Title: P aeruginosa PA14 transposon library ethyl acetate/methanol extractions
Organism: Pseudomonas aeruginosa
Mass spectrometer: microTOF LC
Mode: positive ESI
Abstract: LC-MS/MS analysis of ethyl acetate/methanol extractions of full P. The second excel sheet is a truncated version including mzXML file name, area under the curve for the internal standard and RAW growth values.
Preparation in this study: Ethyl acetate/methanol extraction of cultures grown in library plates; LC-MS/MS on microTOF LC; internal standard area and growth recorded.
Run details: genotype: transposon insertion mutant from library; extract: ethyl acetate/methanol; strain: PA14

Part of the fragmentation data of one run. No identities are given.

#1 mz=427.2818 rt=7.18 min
# Peak m/z, I
95.084, 116
149.142, 120
267.179, 108
271.164, 175
301.150, 183
315.144, 108
352.193, 108
363.297, 127
425.327, 167
427.287, 1000

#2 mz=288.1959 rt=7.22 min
# Peak m/z, I
146.060, 203
159.070, 71
175.063, 427
176.064, 66
186.057, 432
187.060, 68
188.071, 120
189.081, 48
286.181, 519
288.200, 1000

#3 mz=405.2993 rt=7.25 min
# Peak m/z, I
71.088, 104
121.098, 97
149.023, 1000
174.130, 107
233.220, 128
255.300, 90
283.260, 114
288.205, 90
381.328, 100
402.389, 62

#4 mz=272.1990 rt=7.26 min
# Peak m/z, I
130.061, 74
159.069, 328
168.088, 116
172.074, 315
175.063, 122
184.075, 282
185.085, 108
186.089, 148
270.185, 551
272.202, 1000

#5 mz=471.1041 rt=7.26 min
# Peak m/z, I
116.053, 61
172.115, 1000
174.114, 66
260.034, 96
287.243, 66
328.962, 68
427.283, 485
428.269, 90
468.445, 81
469.396, 125

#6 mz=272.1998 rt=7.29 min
# Peak m/z, I
159.068, 380
160.075, 69
172.076, 214
173.072, 69
175.062, 73
184.076, 284
185.084, 182
186.081, 56
270.184, 361
272.200, 1000

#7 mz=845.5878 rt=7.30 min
# Peak m/z, I
315.152, 33
425.355, 111
426.357, 40
427.280, 967
428.283, 253
429.279, 46
439.256, 21
441.295, 1000
442.300, 176
443.296, 41

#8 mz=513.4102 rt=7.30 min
# Peak m/z, I
116.059, 67
119.087, 58
122.096, 67
123.113, 71
260.165, 87
348.325, 108
455.393, 64
473.372, 85
511.403, 94
513.410, 1000

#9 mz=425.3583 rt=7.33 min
# Peak m/z, I
149.133, 58
203.184, 55
287.189, 113
309.289, 72
315.145, 86
348.338, 94
408.180, 69
423.202, 69
425.361, 1000

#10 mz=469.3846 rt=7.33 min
# Peak m/z, I
116.051, 28
138.135, 27
155.108, 26
172.114, 216
245.127, 28
286.032, 100
286.196, 23
288.183, 22
306.113, 29
469.383, 1000

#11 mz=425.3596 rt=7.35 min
# Peak m/z, I
83.088, 49
114.111, 56
137.133, 38
186.140, 45
365.259, 36
366.253, 36
367.290, 38
410.320, 38
423.324, 743
425.361, 1000

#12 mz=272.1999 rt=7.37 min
# Peak m/z, I
159.068, 342
172.079, 163
173.081, 98
175.063, 129
184.075, 307
185.085, 168
186.087, 88
188.075, 88
270.184, 561
272.202, 1000
